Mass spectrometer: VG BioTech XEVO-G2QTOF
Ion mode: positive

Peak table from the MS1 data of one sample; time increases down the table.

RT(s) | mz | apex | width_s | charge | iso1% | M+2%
253 | 188.111 | 4.0e2 | 2 | - | - | -
253 | 154.992 | 4.0e2 | 1 | - | - | -
253 | 353.173 | 4.8e2 | 2 | - | - | -
253 | 209.160 | 3.4e2 | 1 | - | - | -
253 | 113.965 | 2.9e2 | 3 | - | - | -
254 | 325.114 | 3.9e2 | 1 | - | - | -
254 | 649.130 | 3.7e2 | 1 | - | - | -
254 | 1415.261 | 3.3e2 | 1 | - | - | -
254 | 436.029 | 5.0e2 | 2 | - | - | -
254 | 735.102 | 4.4e2 | 1 | - | - | -
254 | 1077.180 | 2.9e2 | 1 | - | - | -
254 | 734.087 | 2.7e2 | 1 | - | - | -
254 | 363.072 | 5.7e2 | 0 | - | - | -
254 | 392.040 | 5.1e2 | 3 | - | - | -
254 | 229.978 | 5.0e2 | 1 | - | - | -
254 | 395.007 | 3.7e2 | 2 | - | - | -
254 | 279.093 | 3.3e2 | 1 | - | - | -
254 | 381.045 | 2.7e2 | 1 | - | - | -
254 | 1074.162 | 5.3e2 | 2 | - | - | -
254 | 703.153 | 4.0e2 | 2 | - | - | -
254 | 130.966 | 3.5e2 | 2 | - | - | -
254 | 380.046 | 5.9e2 | 2 | - | - | -
254 | 736.091 | 4.8e2 | 1 | - | - | -
254 | 681.153 | 3.5e2 | 1 | - | - | -
254 | 527.101 | 3.0e2 | 1 | - | - | -
254 | 699.189 | 3.5e2 | 1 | - | - | -
254 | 987.197 | 2.7e2 | 2 | - | - | -
255 | 229.975 | 4.3e2 | 2 | - | - | -
255 | 1416.232 | 4.2e2 | 1 | - | - | -
255 | 547.141 | 4.0e2 | 1 | - | - | -
255 | 186.956 | 4.4e2 | 0 | - | - | -
255 | 736.077 | 3.4e2 | 1 | - | - | -
255 | 1415.250 | 4.3e2 | 2 | - | - | -
255 | 372.126 | 3.2e2 | 2 | - | - | -
255 | 699.204 | 3.0e2 | 2 | - | - | -
255 | 373.072 | 2.8e2 | 1 | - | - | -
255 | 147.044 | 5.0e2 | 4 | - | - | -
255 | 391.065 | 4.5e2 | 2 | - | - | -
255 | 1415.231 | 5.4e2 | 1 | - | - | -
255 | 1417.236 | 3.5e2 | 1 | 1 | 36 | -
255 | 357.078 | 3.0e2 | 1 | - | - | -
255 | 386.144 | 5.8e2 | 3 | - | - | -
255 | 363.065 | 5.5e2 | 1 | - | - | -
255 | 342.089 | 4.5e2 | 1 | - | - | -
255 | 527.099 | 4.3e2 | 1 | 1 | 29 | -
255 | 633.108 | 4.1e2 | 1 | - | - | -
255 | 681.180 | 3.4e2 | 1 | - | - | -
255 | 734.078 | 2.9e2 | 2 | - | - | -
255 | 703.141 | 3.7e2 | 2 | - | - | -
255 | 231.065 | 3.4e2 | 1 | - | - | -
255 | 655.215 | 3.2e2 | 2 | - | - | -
255 | 737.088 | 3.0e2 | 2 | - | - | -
255 | 719.118 | 5.8e2 | 1 | 1 | 56 | -
255 | 545.130 | 5.4e2 | 2 | - | - | -
255 | 1077.161 | 4.5e2 | 1 | - | - | -
255 | 315.135 | 3.0e2 | 3 | - | - | -
255 | 987.221 | 2.9e2 | 1 | 1 | 68 | -
255 | 518.135 | 4.6e2 | 3 | - | - | -
255 | 619.071 | 2.7e2 | 1 | - | - | -
256 | 381.047 | 3.1e2 | 1 | - | - | -
256 | 514.104 | 2.7e2 | 2 | - | - | -
256 | 339.072 | 5.5e2 | 3 | - | - | -
256 | 1076.146 | 3.6e2 | 0 | - | - | -
256 | 355.065 | 3.3e2 | 2 | - | - | -
256 | 381.042 | 3.1e2 | 2 | - | - | -
256 | 363.073 | 3.9e2 | 2 | - | - | -
256 | 231.978 | 2.8e2 | 1 | - | - | -
256 | 719.100 | 2.7e2 | 1 | - | - | -
256 | 350.012 | 3.3e2 | 1 | - | - | -
256 | 527.102 | 3.0e2 | 1 | - | - | -
256 | 112.016 | 2.8e2 | 1 | - | - | -
257 | 513.105 | 5.1e2 | 3 | - | - | -
257 | 179.070 | 2.8e2 | 1 | - | - | -
257 | 736.090 | 4.1e2 | 1 | - | - | -
257 | 1075.163 | 3.5e2 | 1 | - | - | -
257 | 441.138 | 3.4e2 | 2 | - | - | -
257 | 464.207 | 5.6e2 | 1 | - | - | -
257 | 186.955 | 4.3e2 | 1 | - | - | -
257 | 679.162 | 3.8e2 | 1 | 1 | 47 | -
257 | 464.213 | 4.5e2 | 2 | 1 | 38 | -
257 | 209.069 | 6.4e2 | 1 | - | - | -
257 | 470.188 | 4.2e2 | 1 | - | - | -
257 | 545.129 | 3.1e2 | 1 | - | - | -
257 | 573.272 | 4.5e2 | 2 | - | - | -
258 | 229.979 | 3.6e2 | 1 | - | - | -
258 | 517.149 | 5.5e2 | 1 | - | - | -
258 | 457.111 | 4.9e2 | 2 | - | - | -
258 | 386.141 | 4.3e2 | 2 | - | - | -
258 | 279.095 | 3.1e2 | 3 | - | - | -
258 | 383.111 | 4.7e2 | 1 | - | - | -
258 | 182.987 | 3.1e2 | 1 | - | - | -
258 | 207.138 | 4.4e2 | 3 | - | - | -
258 | 323.076 | 3.8e2 | 1 | - | - | -
258 | 473.204 | 3.7e2 | 1 | - | - | -
258 | 679.167 | 3.1e2 | 1 | - | - | -
258 | 326.057 | 2.7e2 | 1 | - | - | -
259 | 372.129 | 4.4e2 | 2 | - | - | -
259 | 383.114 | 6.4e2 | 1 | - | - | -
259 | 186.961 | 3.0e2 | 1 | - | - | -
259 | 705.121 | 2.8e2 | 1 | - | - | -
